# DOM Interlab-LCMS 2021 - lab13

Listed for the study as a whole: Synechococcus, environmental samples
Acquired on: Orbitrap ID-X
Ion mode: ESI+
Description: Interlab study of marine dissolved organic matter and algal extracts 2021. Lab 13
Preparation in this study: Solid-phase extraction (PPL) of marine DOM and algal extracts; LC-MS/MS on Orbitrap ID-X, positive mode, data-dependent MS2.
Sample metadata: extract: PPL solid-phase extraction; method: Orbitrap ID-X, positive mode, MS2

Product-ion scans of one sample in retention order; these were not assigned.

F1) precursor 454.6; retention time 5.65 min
454.8 (100), 436.8 (48), 341.6 (3), 340.6 (2), 323.6 (19), 322.6 (6), 229.4 (3), 228.4 (3), 227.4 (2), 226.4 (3), 210.4 (7), 209.4 (8), 115.2 (2), 114.2 (8), 96.2 (2)

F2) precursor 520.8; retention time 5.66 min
520.8 (19), 504.8 (23), 503.8 (53), 221.4 (6), 177.3 (26), 134.2 (7), 133.2 (88), 131.2 (4), 90.2 (4), 89.1 (100), 87.1 (8)

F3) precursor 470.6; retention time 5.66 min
470.7 (5), 453.8 (100), 435.8 (37), 435.6 (5), 435.6 (6), 322.6 (15), 209.4 (7), 114.2 (5)

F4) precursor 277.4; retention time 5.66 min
277.5 (6), 277.4 (25), 277.4 (7), 130.2 (100), 120.2 (46), 70.1 (20)

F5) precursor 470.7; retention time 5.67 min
470.7 (6), 454.8 (8), 453.8 (100), 453.6 (5), 453.6 (5), 435.8 (37), 435.6 (6), 435.6 (6), 417.6 (4), 322.6 (15), 209.4 (7), 173.5 (7), 114.2 (4)

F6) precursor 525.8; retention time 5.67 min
525.8 (100), 525.8 (5), 525.7 (16), 509.7 (3), 509.7 (6), 508.7 (5), 508.6 (2), 507.7 (3), 493.6 (4), 491.7 (5), 491.6 (8), 491.6 (4), 490.7 (3), 490.6 (2), 477.6 (3), 476.6 (3), 473.7 (4), 473.6 (6), 463.6 (3), 459.6 (4), 431.6 (3), 173.5 (11)

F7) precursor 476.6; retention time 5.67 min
476.8 (100), 476.7 (16), 476.7 (24), 476.7 (13), 459.6 (7), 459.6 (4), 445.6 (5), 444.6 (5), 441.6 (5), 441.6 (8), 427.5 (5), 423.6 (8), 423.5 (7), 409.5 (5), 405.6 (4), 395.5 (6), 391.5 (4), 381.5 (4), 377.5 (4), 363.5 (4)

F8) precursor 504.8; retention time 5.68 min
504.8 (19), 504.7 (20), 504.7 (22), 487.7 (12), 469.6 (14), 469.6 (19), 451.6 (13), 441.7 (11), 330.5 (11), 329.5 (34), 301.4 (44), 186.3 (23), 176.3 (84), 168.2 (27), 147.2 (18), 144.2 (27), 138.2 (73), 133.2 (15), 116.2 (19), 103.1 (100), 89.1 (15), 87.1 (13)

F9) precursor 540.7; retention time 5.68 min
525.7 (37), 525.7 (50), 524.7 (75), 507.7 (69), 507.7 (100), 507.6 (24), 506.7 (41), 493.6 (42), 493.6 (24), 492.6 (31), 489.7 (58), 489.6 (76), 479.6 (32), 475.6 (37), 461.6 (29), 461.6 (52), 447.6 (49), 443.6 (31), 443.6 (25), 429.6 (26), 429.5 (37), 411.5 (26)

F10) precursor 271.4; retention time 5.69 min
271.5 (10), 271.4 (52), 271.4 (8), 221.3 (4), 211.4 (58), 193.3 (7), 179.2 (4), 173.5 (9), 151.2 (5), 111.2 (5), 98.2 (100), 86.2 (6), 81.2 (5), 70.1 (6)

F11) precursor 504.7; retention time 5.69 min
504.8 (29), 504.7 (13), 504.7 (15), 487.7 (9), 487.7 (7), 469.6 (14), 451.6 (11), 330.5 (12), 329.5 (62), 319.5 (18), 302.4 (10), 301.4 (68), 186.3 (39), 176.3 (100), 173.5 (20), 168.2 (35), 144.2 (38), 138.2 (87), 133.2 (10), 126.2 (19), 116.2 (25), 103.1 (61)

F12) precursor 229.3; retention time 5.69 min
229.3 (33), 197.3 (26), 188.2 (15), 183.3 (25), 179.3 (23), 169.3 (100), 169.2 (38), 169.2 (21), 155.2 (30), 155.2 (36), 151.2 (44), 137.2 (45), 137.2 (15), 133.2 (29), 123.2 (41), 109.2 (52), 105.2 (22), 95.2 (34), 95.1 (32), 81.2 (31), 69.1 (13), 55.1 (13)

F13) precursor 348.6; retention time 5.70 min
348.6 (2), 348.6 (100), 348.5 (6), 348.5 (2), 348.5 (1), 317.5 (1), 317.4 (2), 316.5 (6), 304.5 (1), 283.4 (1), 270.5 (1), 265.3 (2), 229.3 (1), 217.3 (1), 199.2 (2), 176.3 (7), 173.5 (1), 169.3 (11), 127.2 (1), 124.2 (1), 109.2 (3)

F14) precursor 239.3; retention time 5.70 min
239.5 (6), 239.4 (23), 239.4 (19), 239.3 (6), 208.3 (100), 207.3 (8), 207.3 (99), 190.2 (17), 180.2 (22), 179.3 (8), 179.2 (12), 162.2 (36), 161.2 (6), 151.2 (6), 148.2 (4), 133.2 (11), 105.2 (8), 95.2 (6), 93.2 (7)

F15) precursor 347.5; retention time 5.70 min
347.6 (27), 347.5 (74), 347.5 (100), 347.5 (15), 329.5 (14), 316.5 (37), 315.4 (22), 313.5 (11), 313.4 (17), 295.4 (11), 287.4 (10), 228.3 (6), 176.3 (39), 169.3 (79), 123.2 (11), 109.2 (27), 86.2 (15)

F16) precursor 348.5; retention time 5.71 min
348.6 (3), 348.6 (100), 348.5 (7), 348.5 (3), 348.5 (1), 317.4 (2), 316.5 (6), 313.4 (1), 304.5 (1), 283.4 (1), 270.5 (1), 265.3 (2), 217.3 (1), 199.2 (2), 176.3 (7), 169.3 (10), 127.2 (2), 124.2 (1), 123.2 (2), 119.2 (1), 109.2 (4)

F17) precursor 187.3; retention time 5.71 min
187.3 (8), 187.3 (8), 169.3 (9), 169.2 (4), 141.2 (56), 137.2 (58), 127.2 (56), 123.2 (5), 109.2 (78), 99.2 (22), 95.2 (7), 95.1 (7), 93.2 (11), 88.1 (10), 86.2 (8), 85.1 (23), 81.2 (100), 79.1 (15), 67.1 (17)

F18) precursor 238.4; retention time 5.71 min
238.5 (51), 238.4 (72), 238.4 (100), 238.3 (19), 220.4 (29), 220.4 (18), 208.3 (22), 207.3 (17), 206.3 (84), 206.3 (12), 202.4 (23), 197.3 (11), 190.2 (4), 179.2 (11), 178.3 (29), 178.3 (19), 146.8 (4), 137.2 (19), 103.0 (4), 102.0 (3), 84.2 (13)

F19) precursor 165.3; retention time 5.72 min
165.3 (30), 165.3 (6), 165.3 (37), 147.2 (35), 123.2 (100), 121.2 (11), 119.2 (39), 107.2 (11), 105.2 (14), 95.2 (53), 95.1 (7), 93.2 (12), 91.1 (14), 79.1 (7), 67.1 (14), 57.1 (8)

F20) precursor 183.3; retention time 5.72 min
183.3 (9), 183.3 (25), 183.2 (26), 165.3 (38), 147.2 (16), 141.2 (22), 137.2 (15), 132.1 (5), 123.2 (100), 123.2 (4), 121.2 (9), 119.2 (15), 119.1 (4), 114.1 (23), 109.2 (10), 105.2 (11), 95.2 (58), 93.2 (11), 81.2 (10), 67.1 (17), 57.0 (5), 55.1 (7)

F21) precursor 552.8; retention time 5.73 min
552.8 (91), 552.8 (85), 552.7 (43), 536.7 (31), 535.7 (100), 535.7 (48), 534.7 (46), 521.7 (62), 518.7 (35), 517.7 (26), 517.7 (55), 517.6 (35), 489.6 (35), 485.6 (24), 475.6 (26), 439.6 (27), 181.2 (22), 173.5 (50), 173.5 (93), 167.2 (34), 111.2 (22), 109.2 (27)

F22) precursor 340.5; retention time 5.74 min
340.5 (100), 340.5 (86), 340.5 (15), 322.5 (18), 322.5 (9), 309.4 (4), 308.5 (8), 308.4 (11), 304.5 (20), 280.4 (23), 262.4 (11), 262.3 (5), 203.3 (21), 202.3 (12), 175.3 (16), 95.2 (9), 88.1 (56), 80.1 (8)

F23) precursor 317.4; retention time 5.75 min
317.5 (7), 317.5 (15), 317.4 (7), 285.3 (12), 257.3 (49), 228.3 (20), 225.3 (5), 201.2 (5), 200.2 (100), 197.2 (5), 172.2 (42), 140.2 (50), 112.1 (15)

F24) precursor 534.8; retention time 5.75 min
534.8 (19), 534.8 (27), 534.7 (31), 518.8 (25), 517.8 (50), 517.7 (18), 516.7 (9), 503.7 (10), 502.7 (8), 499.7 (10), 481.6 (8), 481.6 (9), 191.3 (9), 177.3 (23), 175.3 (8), 173.5 (23), 147.2 (14), 133.2 (65), 131.2 (12), 103.1 (100), 89.1 (65), 87.1 (23)

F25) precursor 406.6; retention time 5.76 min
406.7 (11), 406.6 (100), 406.6 (22), 406.6 (8), 389.6 (7), 389.5 (3), 388.6 (4), 388.6 (3), 375.5 (7), 375.5 (5), 371.5 (4), 353.5 (3), 339.4 (2), 325.4 (2), 293.4 (3), 247.3 (2), 173.5 (2)

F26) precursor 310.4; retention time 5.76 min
310.5 (15), 310.5 (80), 310.5 (17), 310.4 (14), 293.4 (6), 292.4 (6), 278.5 (6), 278.4 (13), 278.4 (12), 250.4 (7), 218.3 (6), 212.3 (6), 163.2 (39), 161.3 (6), 139.2 (5), 137.2 (8), 136.2 (10), 131.2 (16), 113.1 (21), 103.1 (100), 71.1 (10), 61.1 (17)

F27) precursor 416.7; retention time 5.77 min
416.7 (21), 416.6 (17), 400.6 (6), 399.6 (29), 399.6 (5), 381.5 (12), 381.5 (12), 363.5 (8), 353.5 (5), 349.5 (5), 321.4 (5), 303.4 (6), 177.3 (7), 161.2 (13), 133.2 (24), 117.2 (100), 89.1 (29)

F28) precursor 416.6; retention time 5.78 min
416.7 (20), 416.6 (20), 399.6 (27), 399.5 (12), 381.5 (16), 381.5 (25), 367.5 (10), 363.5 (11), 363.5 (10), 353.5 (14), 349.4 (11), 335.4 (11), 331.4 (4), 321.4 (12), 161.2 (10), 133.2 (24), 117.2 (100), 89.1 (28)

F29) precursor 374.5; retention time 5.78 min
374.6 (100), 374.6 (49), 374.5 (11), 357.5 (7), 357.5 (9), 339.5 (15), 339.4 (18), 321.5 (10), 311.4 (8), 307.4 (7), 297.4 (8), 293.4 (7), 293.4 (8), 279.4 (8), 247.3 (4), 243.4 (7), 215.4 (10)

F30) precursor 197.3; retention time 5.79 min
197.4 (33), 197.3 (10), 179.2 (24), 169.3 (48), 151.2 (100), 137.2 (67), 133.2 (19), 123.2 (43), 109.2 (33), 107.2 (23), 105.2 (24), 95.2 (14), 95.1 (16), 91.1 (12), 81.2 (20), 81.1 (6), 79.1 (33), 55.1 (43)

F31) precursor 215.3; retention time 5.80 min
215.3 (69), 197.3 (17), 179.2 (18), 169.3 (100), 151.2 (96), 137.2 (8), 137.2 (37), 133.2 (13), 123.2 (33), 109.2 (19), 107.2 (16), 105.2 (15), 95.2 (11), 95.1 (11), 81.2 (8), 79.1 (23), 55.1 (26)

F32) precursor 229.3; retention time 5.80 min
215.3 (4), 197.3 (24), 179.2 (23), 169.3 (100), 151.2 (82), 137.2 (30), 133.2 (11), 123.2 (29), 115.2 (4), 109.2 (18), 107.2 (9), 105.2 (17), 95.2 (7), 95.1 (6), 81.2 (7), 79.1 (14), 55.1 (12)

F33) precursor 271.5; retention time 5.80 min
271.5 (100), 271.4 (4), 271.4 (4), 271.4 (57), 237.3 (4), 230.4 (4), 225.4 (15), 221.3 (3), 211.3 (5), 210.3 (4), 193.3 (5), 179.2 (4), 151.2 (5), 144.2 (5), 109.2 (5), 99.2 (22)

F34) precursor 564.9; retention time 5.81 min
564.9 (27), 548.9 (25), 547.9 (54), 221.4 (6), 177.3 (28), 173.5 (5), 134.2 (6), 133.2 (92), 90.2 (4), 89.1 (100), 87.1 (13)

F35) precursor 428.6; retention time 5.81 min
428.6 (23), 428.6 (30), 411.6 (39), 411.5 (38), 393.5 (69), 393.5 (60), 379.5 (24), 375.5 (46), 365.5 (33), 361.5 (27), 347.5 (30), 347.5 (23), 343.5 (23), 173.2 (28), 129.2 (34), 127.2 (12), 101.2 (100), 99.1 (39)

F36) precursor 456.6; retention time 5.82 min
456.7 (24), 456.6 (54), 439.6 (60), 439.6 (36), 422.6 (29), 421.6 (26), 421.6 (100), 421.5 (30), 407.5 (41), 407.5 (13), 403.6 (26), 403.5 (51), 393.5 (28), 389.5 (43), 389.5 (15), 375.5 (43), 371.5 (23), 361.5 (39), 343.5 (31)

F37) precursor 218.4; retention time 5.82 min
218.4 (16), 218.4 (6), 218.3 (7), 201.3 (11), 201.1 (35), 173.2 (5), 155.3 (100), 143.2 (4), 115.2 (9), 113.2 (17), 97.2 (37), 95.2 (15)

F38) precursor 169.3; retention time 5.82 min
169.3 (21), 169.3 (25), 169.2 (18), 151.2 (44), 146.2 (4), 133.2 (21), 128.2 (25), 128.1 (4), 127.2 (12), 124.2 (18), 123.2 (52), 123.2 (6), 109.2 (98), 107.2 (17), 105.2 (21), 95.2 (31), 95.1 (75), 81.2 (46), 81.1 (9), 79.1 (67), 67.1 (22), 55.1 (100)

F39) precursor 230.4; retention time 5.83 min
230.4 (7), 230.4 (100), 230.3 (14), 230.3 (6), 230.3 (4), 213.3 (8), 202.3 (21), 200.1 (3), 195.3 (16), 170.3 (7), 170.3 (15), 169.3 (6), 155.2 (8), 152.2 (12), 146.9 (3), 146.8 (4), 144.2 (61), 135.2 (8), 134.2 (6), 93.2 (6), 85.1 (3), 55.1 (3)

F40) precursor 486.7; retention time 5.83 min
486.7 (40), 486.7 (32), 469.6 (47), 469.6 (38), 452.6 (48), 451.6 (100), 451.6 (67), 437.5 (30), 433.6 (32), 433.6 (67), 433.5 (31), 419.6 (42), 419.5 (31), 405.6 (39), 405.5 (30), 401.5 (33), 391.5 (35), 373.5 (32), 373.5 (15), 313.4 (16), 173.5 (36)

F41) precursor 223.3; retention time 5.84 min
223.4 (12), 223.3 (17), 205.3 (4), 191.3 (8), 181.3 (7), 163.2 (23), 149.2 (100), 145.2 (5), 135.2 (19), 121.2 (15), 117.2 (5), 107.2 (9), 79.1 (5), 55.1 (6)

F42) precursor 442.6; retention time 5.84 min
427.6 (59), 410.6 (27), 409.6 (100), 409.5 (45), 395.5 (33), 391.5 (46), 381.5 (28), 381.5 (27), 377.5 (50), 377.5 (20), 363.5 (45), 363.5 (25), 359.5 (39), 349.5 (39), 345.5 (22), 331.4 (36), 331.4 (12), 303.4 (25)

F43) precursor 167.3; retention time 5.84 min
167.3 (49), 167.3 (15), 149.2 (10), 109.2 (83), 107.2 (12), 107.2 (5), 103.1 (4), 99.1 (7), 96.2 (6), 95.1 (100), 85.0 (17), 81.2 (6), 79.1 (6), 71.1 (6)

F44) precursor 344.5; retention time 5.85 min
344.6 (17), 344.6 (95), 344.5 (100), 344.5 (14), 344.5 (16), 327.4 (17), 326.5 (16), 309.4 (33), 309.4 (16), 291.4 (17), 284.4 (31), 284.4 (20), 277.4 (14), 249.4 (16), 242.3 (32), 231.3 (14)

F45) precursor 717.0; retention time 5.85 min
717.0 (32), 686.0 (23), 685.0 (60), 657.9 (21), 656.9 (33), 624.9 (16), 430.6 (20), 370.5 (15), 353.5 (17), 323.5 (49), 270.4 (14), 269.4 (41), 255.4 (31), 227.3 (15), 210.3 (33), 182.3 (72), 180.3 (43), 150.2 (28), 144.2 (100), 122.2 (14), 120.2 (28), 84.1 (23)

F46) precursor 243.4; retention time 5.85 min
243.4 (82), 202.3 (10), 183.3 (100), 179.3 (7), 165.3 (7), 160.2 (12), 123.2 (5), 119.2 (6), 109.2 (5), 105.2 (5), 99.1 (4), 95.2 (5)

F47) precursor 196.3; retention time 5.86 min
196.3 (100), 196.3 (6), 196.3 (7), 196.3 (7), 178.3 (70), 164.2 (6), 164.2 (6), 154.3 (10), 154.2 (6), 140.2 (14), 136.2 (21), 136.2 (12), 132.1 (19), 114.1 (76), 110.2 (41), 110.2 (12), 107.2 (8), 96.1 (10), 93.2 (7), 91.0 (16), 73.0 (26), 55.1 (11)

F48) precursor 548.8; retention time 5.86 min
548.8 (11), 548.8 (36), 548.7 (15), 531.8 (11), 531.7 (16), 530.7 (9), 517.7 (10), 516.7 (13), 513.7 (9), 513.7 (13), 495.6 (13), 481.6 (12), 477.6 (8), 467.6 (9), 463.6 (10), 235.4 (11), 191.3 (9), 173.5 (50), 133.2 (9), 103.1 (100), 89.1 (11), 87.1 (9)

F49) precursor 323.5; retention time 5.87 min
323.5 (8), 306.4 (8), 246.4 (6), 186.3 (6), 181.3 (5), 180.3 (73), 163.2 (5), 144.2 (8), 131.2 (4), 121.2 (5), 121.2 (8), 120.2 (100), 84.1 (24)

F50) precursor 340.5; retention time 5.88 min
340.5 (9), 340.5 (100), 294.5 (8), 281.4 (9), 280.4 (70), 262.4 (11), 234.4 (8), 220.4 (9), 205.3 (7), 202.3 (14), 166.3 (9), 161.3 (7), 140.2 (10), 95.2 (11), 88.1 (20), 80.1 (17)

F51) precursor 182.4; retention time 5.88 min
182.4 (100), 182.3 (5), 182.3 (2), 182.2 (1), 168.2 (1), 164.3 (1), 146.9 (1), 146.8 (1), 142.1 (1), 140.2 (1), 140.2 (1), 124.2 (2), 122.2 (1), 119.1 (1), 114.1 (4), 110.2 (2), 100.2 (15), 95.2 (2), 95.1 (1), 83.2 (18), 55.1 (12)

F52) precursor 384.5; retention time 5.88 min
384.6 (47), 384.6 (43), 384.5 (55), 367.5 (83), 366.5 (38), 352.5 (33), 349.5 (36), 349.5 (100), 335.4 (34), 331.4 (50), 321.5 (39), 303.4 (39), 289.4 (46), 261.4 (38), 243.3 (36), 173.5 (34)

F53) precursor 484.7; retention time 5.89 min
484.7 (41), 484.7 (82), 484.7 (47), 468.6 (36), 467.8 (29), 467.7 (45), 467.6 (71), 449.6 (72), 449.6 (100), 435.6 (38), 431.6 (44), 431.6 (56), 421.6 (39), 417.5 (56), 389.5 (47), 372.7 (99), 371.5 (41), 355.6 (42), 259.5 (38), 242.4 (42), 227.4 (38), 173.5 (43)

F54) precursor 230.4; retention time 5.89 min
230.4 (11), 213.3 (20), 195.3 (100), 177.3 (23), 149.2 (25), 135.2 (8), 107.2 (6), 85.1 (5)

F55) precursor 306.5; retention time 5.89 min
306.5 (28), 306.5 (100), 306.5 (53), 306.4 (23), 275.4 (8), 275.4 (7), 274.4 (6), 247.3 (5), 246.4 (15), 229.3 (5), 206.3 (27), 201.3 (5), 173.5 (6), 166.3 (11), 149.2 (27), 121.2 (11), 105.1 (4)

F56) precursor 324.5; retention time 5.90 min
324.5 (59), 324.5 (10), 324.5 (13), 324.5 (10), 307.4 (13), 292.4 (7), 247.4 (8), 187.3 (7), 181.3 (86), 180.3 (58), 144.2 (9), 122.2 (7), 121.2 (84), 120.2 (100), 85.1 (9), 84.1 (33)

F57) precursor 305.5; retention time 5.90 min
305.5 (10), 305.5 (52), 305.5 (100), 305.4 (17), 287.4 (9), 274.4 (8), 273.4 (15), 273.4 (8), 246.4 (22), 245.4 (10), 245.3 (11), 217.3 (11), 200.3 (8), 149.2 (9), 147.2 (12), 121.2 (13)

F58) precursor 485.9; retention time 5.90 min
485.9 (100), 485.7 (4), 469.6 (3), 468.8 (3), 467.8 (5), 451.6 (7), 451.6 (4), 433.6 (4), 419.5 (4), 405.6 (3), 373.7 (4), 372.7 (16), 355.6 (6), 340.6 (3), 322.6 (3), 259.5 (9), 242.4 (11), 227.4 (7), 209.4 (4), 146.3 (3), 114.2 (8), 96.2 (3)

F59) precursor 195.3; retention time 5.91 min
195.3 (100), 195.3 (24), 195.3 (15), 182.2 (21), 177.3 (29), 154.2 (44), 153.2 (13), 149.2 (62), 140.2 (66), 138.2 (15), 135.2 (46), 135.2 (11), 131.2 (13), 121.2 (16), 114.1 (14), 111.2 (79), 110.1 (12), 107.2 (26), 93.2 (35), 89.1 (33), 85.1 (32), 79.1 (23)

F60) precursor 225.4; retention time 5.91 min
225.4 (100), 225.4 (23), 207.4 (70), 207.3 (13), 179.3 (20), 165.3 (32), 165.3 (22), 165.2 (12), 162.2 (10), 162.1 (5), 151.2 (12), 147.2 (13), 144.1 (9), 119.2 (14), 118.1 (8), 111.2 (16), 109.2 (11), 105.2 (10), 93.2 (14), 91.1 (14), 85.0 (16)
